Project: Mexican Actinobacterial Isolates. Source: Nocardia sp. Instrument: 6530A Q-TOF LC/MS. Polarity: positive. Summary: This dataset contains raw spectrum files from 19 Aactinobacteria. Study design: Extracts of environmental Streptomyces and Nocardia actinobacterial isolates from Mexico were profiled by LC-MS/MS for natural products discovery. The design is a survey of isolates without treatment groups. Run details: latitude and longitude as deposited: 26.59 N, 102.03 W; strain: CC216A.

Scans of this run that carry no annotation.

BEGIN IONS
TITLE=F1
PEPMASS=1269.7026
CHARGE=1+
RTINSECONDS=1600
70.064 26
72.080 28
86.096 37
100.039 144
124.115 27
128.104 34
132.102 33
139.088 26
142.085 50
153.099 36
154.086 40
169.096 44
169.125 46
183.075 32
187.105 31
203.138 202
268.160 24
282.181 36
300.193 188
348.095 56
350.115 32
354.238 25
366.109 38
372.118 28
376.092 293
378.106 33
387.146 32
394.098 38
405.113 29
431.139 101
432.127 24
449.147 141
459.129 999
475.170 30
530.201 142
558.195 60
END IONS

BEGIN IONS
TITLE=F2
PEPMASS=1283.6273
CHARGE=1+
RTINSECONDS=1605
100.040 44
124.110 212
125.111 88
132.099 82
167.086 57
168.068 99
169.097 96
171.109 140
203.136 435
221.120 135
294.132 98
310.164 121
311.084 132
360.134 79
365.120 200
369.135 42
372.108 61
376.092 308
386.118 62
387.142 221
405.105 67
419.118 39
431.141 290
447.164 131
449.168 113
459.134 999
460.243 99
463.287 46
493.165 175
530.213 170
531.209 52
532.173 94
548.197 113
558.195 76
576.195 43
744.270 38
END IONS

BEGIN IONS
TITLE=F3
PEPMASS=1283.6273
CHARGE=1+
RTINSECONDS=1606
69.035 44
86.096 273
112.109 190
126.093 74
132.097 114
154.080 106
187.111 132
203.138 161
204.134 164
213.119 66
225.125 155
241.148 137
282.176 147
300.190 255
347.115 61
348.095 71
372.115 117
376.086 228
387.139 341
431.131 123
433.134 79
449.138 162
459.131 999
460.061 85
460.114 48
465.153 59
477.139 112
530.212 245
538.195 69
540.166 107
541.171 50
558.190 109
753.286 93
769.292 73
829.930 93
857.366 44
END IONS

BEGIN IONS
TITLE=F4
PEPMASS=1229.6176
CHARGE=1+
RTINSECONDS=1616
70.063 571
100.039 204
125.103 145
185.131 133
187.103 138
203.144 377
274.182 46
288.797 144
300.193 138
300.796 56
350.119 185
367.100 60
367.226 278
376.077 123
376.229 70
387.116 56
394.142 130
405.111 126
406.497 71
431.135 168
449.145 373
459.117 999
459.436 77
460.296 142
460.341 74
461.079 55
477.140 88
502.188 129
530.196 98
530.702 134
530.881 111
576.204 178
619.306 90
629.262 152
760.354 365
930.403 147
END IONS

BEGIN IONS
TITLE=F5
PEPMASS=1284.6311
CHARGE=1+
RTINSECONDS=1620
70.068 195
86.095 78
132.103 130
167.005 46
168.130 42
169.130 107
183.077 114
203.141 158
282.177 42
300.190 88
301.192 74
311.059 43
333.100 55
348.101 50
350.103 69
354.111 47
366.110 76
372.137 41
376.092 314
377.096 75
387.136 64
395.122 52
403.076 58
403.142 64
405.128 44
419.126 58
431.136 330
433.129 72
449.140 116
459.130 999
460.134 213
460.234 59
477.144 72
530.211 82
544.213 50
545.206 85
END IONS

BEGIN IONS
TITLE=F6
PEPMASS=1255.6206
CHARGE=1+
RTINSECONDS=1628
70.065 202
86.098 206
100.039 110
124.107 278
142.084 96
153.102 177
154.082 155
162.123 60
179.111 122
187.104 215
203.138 282
219.148 48
282.182 87
300.190 119
348.102 188
366.109 54
372.118 69
374.152 45
376.095 395
383.841 46
403.115 54
405.109 99
431.135 202
445.109 123
447.184 117
449.139 245
459.129 999
459.512 73
460.147 73
465.176 87
516.179 51
530.201 428
673.357 109
716.319 45
928.498 81
1102.614 79
END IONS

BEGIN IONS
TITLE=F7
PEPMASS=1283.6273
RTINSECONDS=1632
84.079 136
86.093 57
98.094 35
112.078 67
114.091 31
132.100 43
140.069 77
187.100 41
201.114 102
203.134 148
241.151 39
278.184 48
282.142 39
283.176 90
296.167 44
308.122 27
314.203 24
348.115 65
349.103 52
352.204 81
360.134 114
366.118 80
376.103 206
431.131 212
432.155 67
433.095 24
449.154 71
459.131 999
460.122 43
520.195 29
528.225 64
530.194 64
558.181 147
568.201 36
629.271 28
830.506 24
END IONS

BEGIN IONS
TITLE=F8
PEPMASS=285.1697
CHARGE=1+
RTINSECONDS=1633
79.054 551
97.097 41
104.983 133
120.919 65
121.015 999
END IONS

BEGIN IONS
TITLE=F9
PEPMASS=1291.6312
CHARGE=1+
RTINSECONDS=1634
72.046 999
100.043 224
127.090 289
213.119 370
282.175 268
387.124 217
400.095 305
405.209 257
459.106 168
479.064 359
481.095 194
524.476 202
600.206 247
651.265 240
657.258 224
683.231 208
684.286 220
697.251 240
709.241 198
734.320 192
778.309 432
780.323 244
796.318 280
810.344 224
837.320 282
883.346 512
893.361 267
932.382 323
950.429 177
976.379 198
994.365 277
994.452 495
1032.421 286
1065.472 435
1090.536 160
1178.544 902
END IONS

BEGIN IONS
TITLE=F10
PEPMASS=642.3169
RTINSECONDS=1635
68.049 238
84.082 999
96.077 100
124.034 111
132.104 534
133.108 97
142.085 60
156.817 58
157.134 228
167.076 62
170.113 132
195.078 193
196.073 102
203.139 302
241.152 158
265.106 98
308.046 82
313.082 142
339.211 50
372.115 58
376.089 408
377.090 302
387.139 131
388.688 51
393.115 76
431.132 83
433.891 88
448.137 138
449.161 215
459.136 523
460.105 85
511.220 70
514.192 131
558.196 86
576.209 143
604.188 76
END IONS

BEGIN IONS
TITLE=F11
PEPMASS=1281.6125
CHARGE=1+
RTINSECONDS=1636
86.099 63
100.039 114
132.105 37
167.092 35
187.104 220
188.104 31
188.842 31
195.077 60
203.141 76
223.105 57
279.159 47
300.192 225
311.059 41
322.079 40
338.211 153
366.111 39
372.129 147
375.280 32
376.089 208
387.147 148
405.108 74
417.124 34
421.144 72
431.133 109
449.146 169
454.485 67
459.128 999
460.054 42
463.408 48
493.164 41
503.141 45
530.226 59
556.174 59
657.295 48
673.257 34
883.432 64
END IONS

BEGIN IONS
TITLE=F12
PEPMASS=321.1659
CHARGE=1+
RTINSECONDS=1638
57.071 999
72.050 92
100.075 394
203.095 123
END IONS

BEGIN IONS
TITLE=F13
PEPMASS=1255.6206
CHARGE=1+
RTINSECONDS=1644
100.036 403
169.096 102
169.132 218
185.129 225
187.114 367
203.136 999
300.187 109
354.237 445
360.146 89
360.191 34
376.096 673
387.138 68
393.367 55
407.395 61
449.157 102
459.126 839
476.165 274
522.323 163
530.200 163
544.165 76
558.179 115
558.364 48
609.231 104
655.231 143
655.305 35
773.368 68
END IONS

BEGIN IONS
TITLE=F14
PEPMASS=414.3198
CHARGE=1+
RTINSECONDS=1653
71.083 617
77.033 55
89.057 999
116.099 167
121.062 709
231.166 166
END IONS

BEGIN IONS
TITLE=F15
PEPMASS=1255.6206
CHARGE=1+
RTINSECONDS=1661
124.111 83
132.101 146
142.086 533
187.108 320
203.137 462
204.756 41
213.123 342
239.169 266
300.189 999
376.086 318
387.152 250
419.060 98
421.141 84
431.142 43
459.118 697
459.727 110
459.906 165
460.390 76
461.146 274
524.185 146
530.205 195
629.252 135
643.242 159
760.306 180
762.634 290
END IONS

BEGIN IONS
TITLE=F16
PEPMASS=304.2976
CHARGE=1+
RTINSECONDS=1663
58.065 999
68.048 98
91.053 484
212.230 579
256.257 176
258.183 186
272.942 72
296.160 73
304.295 800
END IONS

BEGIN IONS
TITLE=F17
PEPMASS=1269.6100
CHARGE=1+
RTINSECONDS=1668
70.065 351
114.092 186
132.099 317
153.102 219
187.102 104
203.134 318
268.163 58
282.168 130
348.089 155
366.093 208
376.092 267
378.753 55
414.136 126
431.129 408
433.118 117
449.135 44
459.126 999
459.284 21
491.856 54
514.194 59
530.192 334
531.206 76
558.190 251
734.343 62
857.360 85
1044.479 65
END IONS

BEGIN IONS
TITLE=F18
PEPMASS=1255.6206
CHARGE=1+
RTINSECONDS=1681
153.094 137
169.130 340
215.047 143
282.185 243
286.221 46
300.191 183
322.071 294
348.078 42
376.092 507
400.029 112
405.109 143
417.123 166
421.134 142
433.792 53
449.134 101
459.120 999
500.120 41
505.168 78
530.192 215
530.291 58
531.191 128
532.185 69
540.163 47
568.244 109
615.261 110
730.302 57
829.381 228
840.382 185
END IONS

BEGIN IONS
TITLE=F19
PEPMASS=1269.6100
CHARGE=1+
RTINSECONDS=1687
98.091 201
100.044 79
112.108 167
132.102 463
169.098 311
203.134 999
213.120 148
282.163 206
282.218 37
295.688 60
322.079 59
332.356 48
350.841 47
351.166 116
375.111 274
376.091 411
382.098 58
393.110 55
399.277 146
404.111 337
405.127 311
431.118 327
433.164 131
449.130 105
459.028 64
459.116 750
459.202 112
461.092 37
470.392 95
477.115 76
530.201 230
799.313 88
821.332 44
822.060 70
1011.436 46
1043.420 131
END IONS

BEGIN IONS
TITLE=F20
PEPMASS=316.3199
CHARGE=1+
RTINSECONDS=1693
70.062 171
298.303 182
316.316 999
END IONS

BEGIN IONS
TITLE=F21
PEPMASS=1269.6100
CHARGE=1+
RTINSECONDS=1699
70.069 73
86.101 88
157.131 64
171.083 25
300.191 312
332.105 113
350.118 32
354.040 20
366.107 46
372.112 61
377.698 57
393.108 37
405.108 61
429.486 38
431.163 60
432.126 88
459.128 999
462.693 63
477.123 143
558.197 29
615.211 25
616.298 36
675.214 20
743.277 38
END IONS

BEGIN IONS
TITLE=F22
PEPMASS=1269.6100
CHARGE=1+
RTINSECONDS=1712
86.088 24
124.116 51
187.104 126
203.127 37
219.143 51
268.156 236
293.057 78
294.136 123
296.148 67
300.192 26
300.943 34
323.085 57
366.112 104
376.083 152
387.132 336
393.212 86
405.108 256
431.123 272
432.150 82
433.119 65
449.142 71
459.121 999
541.141 41
558.166 58
594.228 31
669.200 47
677.269 97
758.271 86
942.651 76
END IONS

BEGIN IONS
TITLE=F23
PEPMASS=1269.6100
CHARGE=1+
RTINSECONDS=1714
95.084 44
116.059 39
187.100 217
295.056 58
362.098 102
366.094 228
376.086 310
394.108 102
403.447 50
459.121 999
459.537 200
465.172 90
558.190 253
829.316 121
871.341 171
END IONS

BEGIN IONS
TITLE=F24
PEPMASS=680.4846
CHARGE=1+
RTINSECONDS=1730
67.052 396
71.081 144
81.069 275
83.083 209
95.087 490
97.100 999
113.126 300
156.132 97
268.254 212
297.245 478
300.247 54
301.237 55
539.495 150
603.711 140
END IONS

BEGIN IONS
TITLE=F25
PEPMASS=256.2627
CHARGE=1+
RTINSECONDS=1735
55.050 999
74.057 250
88.074 312
102.084 200
153.126 65
END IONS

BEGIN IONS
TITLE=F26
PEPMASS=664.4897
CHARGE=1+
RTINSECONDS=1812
57.031 119
71.087 121
80.049 999
83.082 898
93.927 54
109.098 154
137.125 152
215.905 72
END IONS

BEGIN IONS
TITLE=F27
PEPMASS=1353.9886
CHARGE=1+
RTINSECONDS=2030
57.069 999
69.066 354
95.082 298
97.105 405
109.099 141
111.115 82
123.122 407
163.154 30
268.250 120
268.293 36
523.473 250
525.457 53
549.463 417
549.541 53
1006.401 77
END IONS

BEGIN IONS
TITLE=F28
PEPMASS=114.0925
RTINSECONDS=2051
55.056 180
58.030 105
83.049 51
114.089 999
END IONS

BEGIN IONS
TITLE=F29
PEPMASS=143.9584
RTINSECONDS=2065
57.937 243
58.937 137
84.944 224
87.078 203
98.962 999
END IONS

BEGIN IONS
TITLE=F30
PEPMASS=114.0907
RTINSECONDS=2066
55.018 353
72.938 380
114.091 999
END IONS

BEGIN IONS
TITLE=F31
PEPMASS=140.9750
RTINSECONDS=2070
67.059 30
67.936 98
72.935 124
98.960 420
99.950 26
100.077 999
108.959 235
113.961 85
END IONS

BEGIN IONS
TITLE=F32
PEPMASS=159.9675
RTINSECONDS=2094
56.944 179
72.888 24
96.939 22
97.969 999
113.961 159
END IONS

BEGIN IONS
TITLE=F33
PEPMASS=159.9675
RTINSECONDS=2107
56.943 397
95.951 96
97.970 999
100.934 368
141.953 249
END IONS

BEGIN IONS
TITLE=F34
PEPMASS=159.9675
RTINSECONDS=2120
56.942 282
74.945 35
97.970 999
100.930 225
END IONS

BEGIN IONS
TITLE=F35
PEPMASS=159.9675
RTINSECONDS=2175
55.937 67
56.945 99
72.938 135
81.071 120
97.969 999
100.931 247
100.996 34
END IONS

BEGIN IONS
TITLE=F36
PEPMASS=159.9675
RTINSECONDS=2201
56.943 533
97.969 999
98.360 45
101.203 77
112.959 133
END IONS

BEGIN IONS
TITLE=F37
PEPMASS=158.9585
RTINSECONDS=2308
81.938 153
96.971 414
99.934 999
113.600 54
END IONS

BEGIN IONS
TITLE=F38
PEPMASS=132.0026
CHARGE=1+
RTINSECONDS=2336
72.938 424
72.977 54
88.013 999
90.902 655
END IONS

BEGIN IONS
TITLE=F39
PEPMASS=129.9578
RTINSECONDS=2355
56.943 999
88.932 159
END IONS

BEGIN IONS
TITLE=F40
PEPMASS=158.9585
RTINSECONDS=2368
88.041 135
95.084 371
96.967 999
116.973 37
END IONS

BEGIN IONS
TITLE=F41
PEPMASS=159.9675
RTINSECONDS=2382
56.944 583
72.937 120
95.083 111
97.969 999
100.930 120
END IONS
